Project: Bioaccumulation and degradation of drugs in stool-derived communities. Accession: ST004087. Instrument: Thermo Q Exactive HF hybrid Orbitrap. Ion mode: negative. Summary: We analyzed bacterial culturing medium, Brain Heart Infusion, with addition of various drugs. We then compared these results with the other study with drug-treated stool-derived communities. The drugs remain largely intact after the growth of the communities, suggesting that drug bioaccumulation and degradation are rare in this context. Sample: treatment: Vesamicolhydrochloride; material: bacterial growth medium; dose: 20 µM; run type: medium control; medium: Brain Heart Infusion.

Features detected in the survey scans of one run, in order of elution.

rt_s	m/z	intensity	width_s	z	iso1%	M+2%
20	115.920	1.3e6	2	-	-	-
20	187.941	1.2e6	3	-	-	-
20	100.933	9.9e5	4	-	-	-
20	299.919	8.5e5	1	1	13	-
20	173.926	6.9e5	2	-	-	-
20	144.923	6.2e5	4	-	-	-
20	362.876	6.1e5	3	1	29	-
20	232.931	6.0e5	3	1	17	-
20	229.937	3.6e5	2	-	-	-
20	207.931	3.4e5	1	-	-	-
20	218.929	3.2e5	1	-	-	-
20	221.903	2.6e5	1	-	-	-
20	321.872	2.1e5	1	-	-	-
20	129.936	2.1e5	2	-	-	-
20	163.897	2.0e5	1	-	-	-
20	150.941	2.0e5	1	-	-	-
20	233.930	1.6e5	3	-	-	-
20	172.867	1.6e5	3	-	-	-
20	207.918	1.5e5	3	-	-	-
20	188.941	1.3e5	1	-	-	-
21	231.033	3.8e5	1	-	-	-
21	282.959	2.6e5	3	-	-	-
21	228.070	1.6e5	12	-	-	-
21	140.985	1.6e5	4	-	-	-
21	215.033	1.6e5	3	-	-	-
21	203.002	6.8e5	2	-	-	-
21	188.933	4.1e5	9	-	-	-
21	180.973	1.4e5	4	-	-	-
22	258.916	5.1e5	8	-	-	-
22	180.899	4.6e5	3	-	-	-
22	587.383	4.5e5	2	1	34	-
22	135.970	2.8e5	3	-	-	-
22	188.986	2.3e5	2	-	-	-
22	326.904	2.1e5	5	-	-	-
22	136.909	2.1e5	3	-	-	-
22	134.046	2.0e5	10	-	-	-
22	386.842	1.5e5	2	-	-	-
22	220.147	5.2e5	2	-	-	-
22	233.154	4.6e5	3	-	-	-
22	180.030	3.5e5	2	-	-	-
23	567.392	5.0e5	2	1	41	-
23	365.216	4.8e5	2	-	-	-
23	239.129	4.7e5	2	-	-	-
23	381.211	3.0e5	2	-	-	-
23	583.387	1.3e5	2	1	26	-
23	130.992	1.8e5	23	-	-	-
23	239.060	1.4e5	2	-	-	-
24	403.307	1.5e6	2	1	22	-
24	547.017	6.0e5	2	-	-	-
24	387.115	4.5e5	9	-	-	-
24	365.247	4.0e5	2	1	22	31
24	549.015	3.4e5	2	-	-	-
24	545.019	3.3e5	2	-	-	-
24	695.565	2.4e5	2	-	-	-
24	498.230	2.1e5	2	-	-	-
24	375.276	1.4e6	2	1	23	-
24	118.050	5.8e5	19	-	-	-
24	417.286	5.5e5	2	-	-	-
24	104.034	4.1e5	9	-	-	-
24	196.007	2.6e5	2	-	-	-
24	260.060	2.6e5	2	-	-	-
24	186.056	2.5e5	2	-	-	-
24	470.198	1.9e5	2	-	-	-
24	129.038	1.7e5	18	-	-	-
25	293.176	7.3e5	2	-	-	-
25	194.118	6.5e5	1	-	-	-
25	228.103	6.1e5	1	-	-	-
25	118.029	4.2e5	2	-	-	-
25	309.171	3.5e5	1	-	-	-
25	389.255	2.8e5	2	-	-	-
25	128.959	1.8e5	6	-	-	-
25	323.014	1.6e5	34	-	-	-
25	172.040	1.4e6	2	-	-	-
25	141.001	1.2e6	2	-	-	-
25	180.066	1.2e6	2	-	-	-
25	214.087	7.2e5	2	-	-	-
25	135.044	6.6e5	1	-	-	-
25	276.124	6.4e5	1	-	-	-
25	184.134	6.0e5	1	-	-	-
25	155.874	5.9e5	2	-	-	-
25	198.150	5.3e5	2	-	-	-
25	166.087	4.7e5	2	-	-	-
25	255.026	4.7e5	2	-	-	-
25	237.035	3.2e5	2	-	-	-
25	367.232	3.0e5	2	-	-	-
25	341.208	2.9e5	2	-	-	-
25	259.001	2.8e5	5	-	-	-
25	305.023	2.5e5	5	-	-	-
25	287.033	2.4e5	3	-	-	-
25	226.995	2.3e5	5	-	-	-
25	152.071	2.3e5	2	-	-	-
25	193.098	2.2e5	1	-	-	-
25	319.039	2.1e5	4	-	-	-
25	206.082	1.8e5	3	-	-	-
25	301.048	1.7e5	3	-	-	-
25	337.030	1.7e5	6	-	-	-
25	269.042	1.4e5	2	-	-	-
25	144.991	1.4e6	2	-	-	-
25	149.024	1.3e6	2	-	-	-
25	164.035	1.3e6	2	-	-	-
